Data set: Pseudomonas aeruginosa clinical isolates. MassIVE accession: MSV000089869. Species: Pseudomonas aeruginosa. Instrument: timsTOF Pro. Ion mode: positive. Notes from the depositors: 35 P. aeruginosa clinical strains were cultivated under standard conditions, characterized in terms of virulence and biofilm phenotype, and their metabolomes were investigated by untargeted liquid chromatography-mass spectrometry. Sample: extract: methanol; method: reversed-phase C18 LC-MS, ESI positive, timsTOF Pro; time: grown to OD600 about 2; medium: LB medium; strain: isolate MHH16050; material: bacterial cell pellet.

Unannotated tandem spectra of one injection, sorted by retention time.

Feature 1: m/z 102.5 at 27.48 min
69.2:999 102.5:869 50.3:637 55.3:614 61.7:473 74.7:438 83.1:416 57.7:191 85.5:160 64.2:156 72.7:114 68.2:107 70.7:99 58.8:61 69.9:53

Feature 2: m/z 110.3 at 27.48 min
56.7:999 110.3:517 58.7:477 60.7:357 82.5:329 100.4:260 91.0:182 77.1:140 71.6:117 73.6:79 72.1:77 80.5:74 98.4:71 54.7:64 86.0:60 73.1:54 66.2:50 91.0:50 105.8:49 99.4:47 65.2:43 92.0:36

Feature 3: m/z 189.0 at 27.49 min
189.0:999 171.0:251 132.1:82 172.0:65 56.7:58 97.5:51 122.2:50 154.1:39 73.6:34 117.3:33 124.3:32 129.1:32 148.0:32 106.4:29 118.3:29 92.5:28 89.5:27 119.3:26 130.7:26 143.2:26 83.6:25 141.0:25

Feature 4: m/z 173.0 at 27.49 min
173.0:999 91.4:488 132.1:299 132.2:160 88.5:133 109.4:76 89.5:75 150.0:74 146.1:66 59.7:65 144.1:65 47.8:63 129.2:62 86.5:59 80.6:57 145.1:57 91.5:51 81.6:50 104.4:47 114.2:47 92.4:46 142.2:46

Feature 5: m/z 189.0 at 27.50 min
188.9:999 171.0:273 143.2:132 118.3:129 91.5:115 132.1:70 106.3:69 90.4:63 107.8:52 116.3:52 172.0:49 107.4:47 89.5:45 106.4:42 120.2:42 160.0:42 117.3:41 135.2:40 136.1:40 169.0:40 121.2:39 143.2:37

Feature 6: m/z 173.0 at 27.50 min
173.0:999 91.4:489 132.1:372 88.5:142 150.0:125 119.2:76 144.1:72 117.2:69 132.2:61 115.2:60 55.8:59 103.4:59 118.2:57 130.2:56 127.2:55 91.5:50 118.3:40 80.6:37 91.5:37 117.3:37 83.5:34 125.3:34

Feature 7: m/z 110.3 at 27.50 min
56.7:999 110.3:538 58.7:434 100.4:303 91.0:215 77.1:147 60.7:131 82.5:110 72.1:92 83.5:78 73.6:73 71.6:53 72.6:53 62.7:46 86.0:43 70.6:39 57.7:38 91.5:37 108.3:37 81.1:33 85.0:26 92.0:24

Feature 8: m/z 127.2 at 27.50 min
85.5:999 58.7:386 127.1:180 68.6:170 119.2:153 69.6:147 72.7:147 69.7:137 70.6:137 98.4:127 57.7:120 71.7:120 69.6:117 84.6:113 116.2:110 103.3:107 127.2:90

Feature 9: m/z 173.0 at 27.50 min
173.0:999 132.1:452 91.4:393 132.2:234 88.5:157 104.4:118 104.4:68 122.2:60 150.1:56 85.5:53 86.5:44 104.8:42 143.2:40 114.2:39 150.0:39 95.5:37 138.1:37 119.2:36 105.4:34 79.6:33 89.5:33 103.4:33

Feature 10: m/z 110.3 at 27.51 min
56.7:999 110.3:675 58.7:506 82.5:487 100.4:392 60.7:342 91.0:283 73.6:182 92.5:175 72.1:106 54.7:104 81.5:101 71.6:91 57.7:86 91.5:80 70.6:77 78.6:73 89.0:63 77.1:61 76.1:52 104.9:46 86.0:43

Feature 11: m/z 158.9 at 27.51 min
117.2:999 73.6:819 73.6:500 118.2:497 56.7:379 90.4:238 125.2:233 98.4:209 107.3:192 91.4:161 63.7:140 91.5:130 101.4:115 57.7:113 129.1:109 146.0:102 97.4:100 115.3:94 126.2:76 136.1:68 140.1:67 141.0:61

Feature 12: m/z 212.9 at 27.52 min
212.9:999 170.0:587 169.0:541 91.4:412 197.9:166 144.2:138 101.3:123 145.1:105 168.0:105 139.2:95 132.1:89 104.4:83 170.1:83 170.8:83 171.0:77 198.9:52 152.9:49 143.2:43 151.1:43

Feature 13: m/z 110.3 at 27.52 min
56.7:999 110.3:964 58.7:466 82.5:363 91.0:226 86.0:207 77.1:205 100.4:187 54.7:181 52.8:162 73.6:159 60.7:125 108.3:106 61.7:99 72.1:99 72.6:99 81.5:97 81.1:84 92.4:72 73.1:69 92.0:62

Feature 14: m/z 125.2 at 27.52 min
56.7:999 58.7:491 82.5:221 100.4:217 110.3:211 60.7:134 68.6:107 52.8:104 106.4:84 101.3:52 85.5:51 69.6:50 55.8:48 69.6:47 57.7:45 84.5:45 98.9:44

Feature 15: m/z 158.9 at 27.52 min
73.6:999 73.6:948 56.7:731 129.1:654 118.2:588 117.2:511 63.7:334 101.3:310 107.3:264 136.1:255 117.2:240 98.4:238 125.2:236 57.7:234 91.5:234 61.7:226 90.4:224 79.6:212 146.0:187 147.0:84 129.1:58 130.1:56

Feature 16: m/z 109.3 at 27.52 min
83.5:999 78.6:739 56.7:422 97.4:403 87.5:355 91.0:347 82.6:256 69.7:229 67.2:166 77.6:160 96.4:141 77.1:131 82.5:127 58.3:114 90.0:114 73.6:106 100.4:105 68.7:72 83.0:67 90.0:61 78.1:52 97.9:49

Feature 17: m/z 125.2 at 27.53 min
56.7:999 110.3:468 58.7:307 100.4:274 82.5:238 111.3:130 60.7:128 52.8:117 57.7:107 78.6:99 68.6:97 54.7:80 77.6:79 96.5:66 70.6:64 57.7:62

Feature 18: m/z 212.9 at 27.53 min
212.9:999 170.0:444 169.0:350 144.2:271 197.9:236 145.1:189 85.5:186 91.4:180 143.1:126 65.7:110 172.0:104 132.2:98 132.1:88 170.2:85 110.4:79 198.9:72 171.0:60 168.0:54

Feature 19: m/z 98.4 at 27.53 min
83.5:999 78.6:734 87.5:488 72.7:426 79.6:426 77.6:376 69.7:265 91.5:248 84.5:225 91.0:225 72.6:210 84.5:210 57.7:190 56.7:180 70.6:178 76.1:140 88.0:128 92.0:110 90.0:103 84.0:100 85.1:88

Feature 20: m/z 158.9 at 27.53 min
117.2:999 73.6:838 56.7:497 73.6:392 107.3:377 90.4:299 57.7:263 91.5:263 101.3:254 61.7:230 89.5:209 72.6:176 72.7:138 73.6:135 101.4:135 125.2:132 136.1:132 129.1:108 146.0:102 140.1:99 142.2:84 131.1:75

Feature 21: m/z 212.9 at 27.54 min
212.9:999 169.0:571 197.9:238 170.0:172 91.4:156 121.7:132 99.5:119 130.1:116 132.1:106 170.8:100 85.5:98 128.2:92 144.2:87 115.3:85 72.7:82 111.3:82 79.6:77 194.9:69 144.1:61 194.9:58 167.0:55 117.3:48

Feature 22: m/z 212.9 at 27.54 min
212.9:999 197.9:532 170.0:241 142.5:108 116.4:102 81.5:79 161.0:75 129.1:69 195.7:67 132.2:57 212.8:49 212.9:45 131.0:33 198.9:29 202.7:27

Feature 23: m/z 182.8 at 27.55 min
57.7:999 56.7:444 98.4:257 68.6:247 127.2:169 73.6:135 58.7:110 55.7:88 52.8:67 58.7:67 96.4:59 85.5:53 101.3:47 125.1:46 69.6:45 152.0:45 116.3:44 123.2:44 119.2:43 139.0:37 129.1:34 149.0:34

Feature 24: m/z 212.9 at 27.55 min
212.9:999 170.0:167 169.0:140 197.9:101 132.1:88 91.4:87 198.9:68 144.2:62 99.5:56 110.3:51 198.1:45 83.5:42 135.1:40 143.1:40 128.2:34 194.9:33 103.4:32 184.0:31 142.0:29 64.7:28 212.7:26 171.0:24

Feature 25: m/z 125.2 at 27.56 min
56.7:999 110.3:353 68.6:284 58.7:203 100.4:150 82.5:121 60.7:101 55.3:74 81.6:60 65.7:59 70.6:52 84.5:51 79.6:48 95.5:47 53.8:45 85.5:44

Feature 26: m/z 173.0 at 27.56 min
173.0:999 132.2:422 132.1:165 91.4:135 88.5:95 63.7:57 131.2:45 144.1:43 156.1:42 126.2:40 130.2:40 109.4:40 130.2:37 119.2:31 90.4:30 104.4:27 117.3:26 145.2:26 119.2:26 122.2:26 77.6:25 114.2:24

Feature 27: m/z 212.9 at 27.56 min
212.9:999 169.0:813 170.0:603 197.9:248 212.9:125 155.2:122 57.7:114 64.7:102 153.1:102 177.0:96 119.3:90 93.5:84 194.0:84 104.4:79 125.3:79 142.0:79 198.9:73 167.0:64 155.1:55 91.4:44 132.9:44

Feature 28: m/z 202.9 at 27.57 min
184.9:999 202.9:489 130.2:327 105.4:299 185.9:190 138.6:165 85.5:148 129.2:141 155.1:141 122.3:49

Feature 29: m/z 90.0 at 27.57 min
83.5:999 78.6:937 77.1:604 86.0:364 72.1:335 87.5:328 69.7:310 67.2:304 56.7:283 79.6:189 82.5:188 73.6:150 84.5:137 58.7:134 84.0:99 90.0:83 76.6:77 79.1:72 58.3:57 76.1:55 83.1:28

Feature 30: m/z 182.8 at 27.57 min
98.4:999 57.7:338 142.0:128 114.3:106 56.7:96 68.6:70 109.3:36 141.1:33 73.6:31 129.1:30 113.3:30 69.6:28 143.0:28 153.0:27 101.3:26 99.4:24 58.7:23 84.6:21 142.0:20

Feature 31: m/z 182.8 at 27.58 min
57.7:999 98.4:360 68.6:216 127.2:155 56.7:121 52.8:103 129.1:92 58.7:89 55.7:84 97.4:53 137.1:52 56.7:51 67.7:50 121.2:50 61.8:47 73.6:47 83.6:47 91.5:46 85.5:41 130.1:32 131.1:25 168.9:25

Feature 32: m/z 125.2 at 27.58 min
56.7:999 58.7:301 68.6:190 110.3:167 100.3:152 82.5:143 80.6:133 53.8:128 73.6:93 54.8:75 84.5:63 72.6:57 79.6:54 102.3:51 61.7:50 52.8:47

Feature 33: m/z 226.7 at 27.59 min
146.0:999 91.5:356 163.9:289 186.8:167 128.2:160 102.3:150 125.2:150 56.7:136 103.3:131 127.2:131 188.8:131 142.0:121 91.4:119 69.6:114 143.0:114 57.7:112 118.2:109 129.1:107 92.5:104 142.0:104 81.5:102 118.2:102

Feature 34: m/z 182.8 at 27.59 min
57.7:999 98.4:434 68.6:343 56.7:196 127.2:163 58.7:129 73.6:116 52.8:113 59.7:105 84.5:100 54.7:90 119.2:69 129.1:54 66.7:52 151.0:51 69.6:44 55.7:42 125.3:42 82.6:41 139.1:39 140.1:39 159.0:34

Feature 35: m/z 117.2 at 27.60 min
72.7:999 72.6:251 57.8:181 56.7:174 68.6:146 89.4:123 57.7:116 55.8:105 73.6:101 96.4:94 109.3:92 58.8:90 59.8:80 88.4:73 57.3:69 73.6:69 89.0:67 108.1:37

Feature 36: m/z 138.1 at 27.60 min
68.6:999 56.7:205 54.7:170 66.6:133 84.5:113 103.3:113 66.7:108 99.4:108 85.5:106 70.6:101 64.7:91 69.6:89 130.1:84 79.6:81 60.7:76 53.7:64 72.6:64 53.1:39

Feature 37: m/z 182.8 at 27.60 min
98.4:999 57.7:656 142.0:197 56.7:151 68.6:140 141.0:103 53.8:102 99.4:100 73.6:96 129.1:84 156.0:76 141.1:71 151.0:70 139.1:68 99.5:65 69.6:64 86.5:63 114.3:63 109.3:60 85.5:58 58.7:57 56.7:51

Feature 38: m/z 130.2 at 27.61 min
61.7:999 89.5:623 91.5:467 56.7:281 63.7:240 68.6:218 60.7:216 79.6:199 72.6:187 58.7:182 73.6:174 91.4:108 56.8:81 81.6:79 69.7:72 63.7:68 89.0:51 84.0:49 77.1:48

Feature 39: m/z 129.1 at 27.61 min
89.5:999 117.3:635 89.5:563 79.6:452 107.3:325 56.7:321 68.6:202 129.1:182 105.4:170 84.5:163 72.6:155 69.6:147 89.4:147 86.5:143 129.1:143 116.2:139 63.7:131 113.4:131 129.1:95

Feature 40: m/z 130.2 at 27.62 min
61.7:999 89.5:759 91.5:416 63.7:376 56.7:268 79.6:254 60.7:217 119.2:158 68.6:143 91.4:129 55.8:101 73.6:87 45.9:80 63.7:72 73.6:72 84.6:70 81.6:66 84.0:33 90.0:28

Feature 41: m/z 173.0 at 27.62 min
173.0:999 88.5:150 91.5:110 91.4:84 63.7:78 119.2:74 132.2:62 130.2:59 144.2:51 155.1:51 77.6:50 132.1:46 71.7:45 61.7:44 150.0:44 78.6:43 91.5:39 108.4:39 79.6:38 132.2:36 144.1:36 118.3:35

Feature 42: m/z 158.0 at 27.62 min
73.6:999 117.2:865 56.7:343 107.3:341 71.6:178 61.7:158 89.5:140 118.2:139 72.6:124 130.2:121 63.7:105 90.4:103 73.6:101 125.2:83 88.4:80 146.0:75 57.7:72 136.1:47 156.1:42 129.1:28

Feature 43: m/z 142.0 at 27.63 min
57.7:999 98.4:568 68.6:519 109.3:309 114.3:152 61.7:138 129.1:104 101.3:102 127.2:93 102.4:77 56.7:73 137.1:63 86.5:56 96.4:53 102.3:52 123.2:51 55.8:48 113.2:48 100.3:47 132.2:44 128.1:35 137.1:35

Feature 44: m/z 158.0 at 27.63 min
117.2:999 73.6:929 73.6:423 107.3:418 63.7:225 89.5:166 56.7:135 90.4:133 89.5:121 91.4:121 61.7:111 129.1:97 118.2:86 89.4:67 65.7:63 79.6:60 72.6:59 142.1:49 129.1:48 136.1:43 144.0:40 146.0:28

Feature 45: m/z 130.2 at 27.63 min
61.7:999 89.5:476 56.7:422 91.5:310 63.7:175 60.7:157 52.8:105 119.2:98 69.7:97 54.7:93 68.6:87 81.6:85 46.8:69 73.6:67 68.1:66 56.8:64 106.9:52 119.2:25

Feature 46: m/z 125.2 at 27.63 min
56.7:999 58.7:382 110.3:140 60.7:132 100.4:120 82.5:74 50.8:67 86.0:67 51.8:58 54.7:55 78.6:53 91.4:52 53.8:49 52.8:47 64.7:47 68.6:47 80.6:47 101.0:44

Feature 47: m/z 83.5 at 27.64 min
77.1:999 72.1:543 62.8:509 83.5:466 73.6:402 83.6:378 58.3:315 68.2:267 50.3:252 56.7:247 57.3:233 69.2:213 79.6:209 57.7:199 70.2:199 57.7:194 71.2:189

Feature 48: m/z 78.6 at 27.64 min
64.7:999 47.8:342 56.7:198 61.8:97 78.5:76 78.6:59 72.6:38

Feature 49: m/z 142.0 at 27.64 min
57.7:999 56.7:850 98.4:565 68.6:420 73.6:338 109.3:326 129.1:256 89.5:201 101.3:143 69.6:137 69.6:108 102.4:108 137.1:105 120.2:102 84.5:99 125.2:99 110.3:96 117.3:96 96.4:93 134.1:90 127.2:84 129.1:70

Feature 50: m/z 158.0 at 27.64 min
73.6:999 117.2:883 61.7:264 73.6:231 107.3:204 56.7:161 63.7:131 89.5:103 79.6:75 89.5:70 117.2:64 129.1:61 101.4:59 117.1:56 101.3:55 90.4:54 117.3:54 129.2:51 136.1:51 133.1:46 149.0:45 146.0:43

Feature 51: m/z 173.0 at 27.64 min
173.0:999 88.5:132 132.2:122 132.1:101 144.1:99 91.4:91 104.4:87 118.3:76 91.5:60 91.5:59 119.2:48 81.6:45 109.4:40 107.4:35 61.7:34 73.6:34 129.2:33 105.4:32 126.2:30 143.1:30 91.5:29 69.6:27

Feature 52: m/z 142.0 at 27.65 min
57.7:999 98.4:280 56.7:239 129.1:178 84.5:121 110.3:121 102.4:105 68.6:103 56.7:100 142.2:100 101.3:96 70.6:94 69.6:80 101.3:77 118.2:75 100.5:71 113.3:71 137.1:48 138.1:41

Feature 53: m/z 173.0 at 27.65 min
173.0:999 132.2:185 91.4:125 132.1:109 88.5:93 77.6:91 103.4:67 144.1:52 47.8:47 144.2:45 91.5:44 65.7:42 137.6:42 118.3:39 89.5:37 96.5:37 106.4:37 109.3:35 143.1:35 143.2:35 84.6:34 117.3:34

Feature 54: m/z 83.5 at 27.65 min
77.1:999 72.1:936 67.2:925 83.6:915 78.6:505 56.7:473 62.8:410 77.6:400 80.6:358 73.6:294 71.2:179

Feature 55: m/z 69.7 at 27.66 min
56.7:999 58.7:340 60.7:174 54.7:137

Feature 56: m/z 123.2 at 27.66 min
56.7:999 58.7:426 77.6:269 78.6:249 82.5:214 110.3:197 54.7:189 80.6:184 89.5:140 100.4:140 68.6:135 80.1:127 91.5:122 57.7:117 107.4:105 53.8:97 66.6:97

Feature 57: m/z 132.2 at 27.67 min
89.5:999 61.7:919 91.5:565 63.7:498 56.7:266 91.4:245 79.6:216 73.6:181 81.6:176 56.8:165 50.8:133 68.6:133 58.8:128 69.7:125 47.8:112 72.6:109

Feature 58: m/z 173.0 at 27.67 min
173.0:999 132.2:138 103.4:110 88.5:72 91.5:71 91.5:68 77.6:65 144.1:59 119.2:56 81.6:53 143.1:51 61.7:50 68.7:50 91.4:47 46.8:46 85.5:42 110.3:41 132.1:41 105.4:39 109.3:38 60.7:36

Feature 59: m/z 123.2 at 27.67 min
56.7:999 100.4:287 58.7:266 110.3:254 82.5:158 80.6:147 78.6:142 79.6:121 81.6:102 61.7:100 77.6:95 52.8:89 55.8:86 65.6:86 80.6:86 53.8:84 53.1:35

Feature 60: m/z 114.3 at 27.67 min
73.6:999 101.3:333 91.4:130 58.7:121 71.7:84 56.7:58 100.4:54 114.3:48 114.2:41 114.3:37

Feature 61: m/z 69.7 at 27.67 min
56.7:999 58.7:296 57.3:104 56.8:91 69.6:66

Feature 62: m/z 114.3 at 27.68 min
73.6:999 56.7:261 58.7:163 86.5:148 101.3:146 72.6:100 72.6:81 91.4:81 72.6:70 114.4:67 69.7:64 104.3:62 114.3:60 70.6:53 114.3:43 86.5:41

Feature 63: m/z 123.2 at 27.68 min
56.7:999 100.3:224 78.6:184 110.3:156 79.6:153 73.6:151 68.6:86 61.2:79 77.6:77 80.6:76 65.7:74 51.9:73 121.3:73 59.7:66 103.3:62 54.7:51
